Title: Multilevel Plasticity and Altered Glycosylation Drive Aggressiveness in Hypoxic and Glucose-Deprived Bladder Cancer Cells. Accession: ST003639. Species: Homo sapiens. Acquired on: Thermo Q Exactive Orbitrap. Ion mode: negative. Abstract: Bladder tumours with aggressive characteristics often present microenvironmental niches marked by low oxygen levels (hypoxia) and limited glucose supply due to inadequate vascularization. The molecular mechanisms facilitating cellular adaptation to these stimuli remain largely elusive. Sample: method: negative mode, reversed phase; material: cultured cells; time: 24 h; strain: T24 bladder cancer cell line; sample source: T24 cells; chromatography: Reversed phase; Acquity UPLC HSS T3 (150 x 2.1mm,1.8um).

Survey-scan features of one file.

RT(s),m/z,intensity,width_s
977,231.8544,1.1e5,53
977,122.0321,7.2e4,40
977,236.9305,6.8e4,26
977,236.8532,6.5e4,13
978,203.8588,1.1e5,54
978,178.9048,6.9e4,37
979,445.8137,7.4e4,19
981,346.8030,6.9e4,11
981,281.8374,6.2e4,8
982,202.9612,7.0e4,24
982,365.8852,6.9e4,49
983,357.8082,6.3e4,13
985,277.9047,7.0e4,15
986,414.7568,9.3e4,38
986,242.9006,7.3e4,24
986,325.8632,7.0e4,17
987,295.8328,7.8e4,15
987,395.8308,7.3e4,13
987,352.8708,6.7e4,23
989,176.9790,6.7e4,34
990,201.9243,7.6e4,30
990,213.8971,7.2e4,34
990,316.8719,6.1e4,8
991,302.8994,6.4e4,15
991,236.8531,6.4e4,16
991,379.8218,6.3e4,5
993,312.9139,6.6e4,13
993,310.8955,5.9e4,9
993,115.9199,5.2e4,12
994,427.7858,5.6e4,12
995,263.8671,6.4e4,7
995,92.9190,5.9e4,17
995,161.9327,5.6e4,11
997,368.8455,6.6e4,12
998,249.8496,6.6e4,12
999,262.9125,6.4e4,13
1000,153.9814,6.5e4,11
1000,269.8333,6.0e4,11
1002,309.8700,6.3e4,7
1003,150.9886,9.3e4,29
1004,178.9694,2.5e5,33
1004,226.9814,7.5e4,18
1004,202.0091,6.5e4,11
1004,435.8214,5.6e4,13
1006,302.8994,6.7e4,38
1006,100.9525,5.5e4,16
1007,150.9938,2.0e5,9
1007,96.9645,1.5e5,15
1007,357.8085,6.4e4,22
1007,281.8373,5.8e4,12
1008,178.9654,5.2e5,8
1008,178.9925,5.1e5,11
1008,276.9080,7.2e4,17
1008,152.0348,6.7e4,15
1008,289.9381,5.3e4,9
1010,150.9711,1.9e5,17
1010,174.9428,1.3e5,16
1010,176.9618,1.1e5,25
1010,146.9279,8.6e4,12
1010,190.9133,8.4e4,12
1010,150.9773,7.8e4,42
1010,214.8624,6.5e4,8
1010,135.9012,5.4e4,9
1011,178.9901,5.5e5,11
1011,150.9919,2.1e5,17
1011,207.9474,1.4e5,13
1011,174.9688,1.3e5,13
1011,190.9431,8.5e4,11
1011,146.9481,8.4e4,11
1012,263.8668,6.6e4,15
1014,197.8857,8.9e4,63
1014,207.9414,7.6e4,15
1014,174.9637,6.6e4,65
1014,397.8567,5.0e4,12
1015,178.9624,4.1e5,9
1016,427.7861,6.7e4,21
1016,210.9408,5.8e4,13
1018,207.9228,6.6e4,11
1019,276.9079,6.8e4,34
1020,179.0414,1.8e5,30
1020,122.0321,6.1e4,45
1020,100.9525,5.9e4,11
1022,178.9531,1.2e5,32
1022,197.9639,5.9e4,17
1022,154.9469,5.8e4,38
1023,115.9199,6.8e4,20
1023,233.9474,6.6e4,17
1023,324.8800,5.2e4,11
1024,408.7914,6.9e4,30
1024,445.8135,6.5e4,34
1024,334.8428,5.0e4,9
1027,202.0090,6.7e4,16
1027,176.9790,5.8e4,23
1027,346.8032,5.8e4,12
1027,280.8798,5.7e4,8
1027,308.8995,5.6e4,12
1028,175.0176,4.9e4,12
1030,257.8200,6.7e4,8
1030,316.8720,6.3e4,25
1030,309.8694,6.1e4,8
1030,278.9436,5.9e4,28
1030,184.9630,5.7e4,11
1031,150.9464,5.1e4,11
1032,365.8853,6.9e4,13
1032,469.7994,6.8e4,9
1032,379.8218,6.5e4,15
1032,136.8716,5.9e4,49
1034,218.9638,6.3e4,36
1034,318.7994,5.3e4,16
1035,246.8645,6.0e4,13
1036,150.9884,7.7e4,5
1036,320.9030,7.5e4,48
1036,541.7119,5.5e4,21
1038,368.8452,8.3e4,48
1038,280.8797,7.6e4,9
1038,158.9346,6.7e4,11
1038,124.9829,6.4e4,7
1038,277.9159,6.2e4,9
1038,337.8934,5.9e4,8
1038,207.9413,5.5e4,9
1039,179.0035,1.1e5,58
1039,165.9023,6.2e4,32
1039,203.8588,6.0e4,13
1040,150.9883,7.7e4,16
1040,115.9198,6.5e4,19
1040,229.9645,6.1e4,9
1041,427.7862,7.7e4,20
1041,151.0318,6.8e4,12
1044,445.8135,6.2e4,12
1044,144.9088,5.9e4,9
1044,146.9443,5.4e4,20
1044,193.9105,5.3e4,16
1044,334.8434,5.0e4,8
1045,137.0350,6.9e4,89
1045,304.9081,6.7e4,8
1045,324.8799,6.5e4,13
1047,290.9351,5.6e4,12
1048,242.9086,7.5e4,19
1048,283.8523,6.1e4,7
1051,456.7889,7.3e4,45
1051,309.8697,6.2e4,11
1052,363.8942,5.4e4,8
1052,482.8128,5.3e4,15
1052,318.7996,5.0e4,12
1053,302.8207,5.5e4,33
1053,203.8588,5.2e4,9
1055,246.8647,7.2e4,9
1055,145.0500,6.0e4,9
1055,201.9243,5.6e4,17
1056,179.0432,1.3e5,17
1057,275.9181,6.8e4,65
1057,226.9655,6.1e4,19
1059,264.9642,6.3e4,20
1059,208.0983,6.1e4,7
1059,207.9412,5.4e4,9
1060,365.8853,6.4e4,25
1060,245.8602,6.1e4,19
1060,397.8567,5.7e4,28
1060,252.9042,5.4e4,20
1060,316.8267,5.0e4,15
1061,294.8807,5.3e4,12
1063,104.9199,5.1e4,9
1064,150.9885,6.8e4,13
1065,150.9773,7.3e4,5
1065,435.8220,5.4e4,8
1065,264.9148,4.9e4,15
1067,309.8692,6.1e4,8
1067,207.9412,5.1e4,8
1068,194.9276,5.1e4,7
1069,283.8525,6.9e4,16
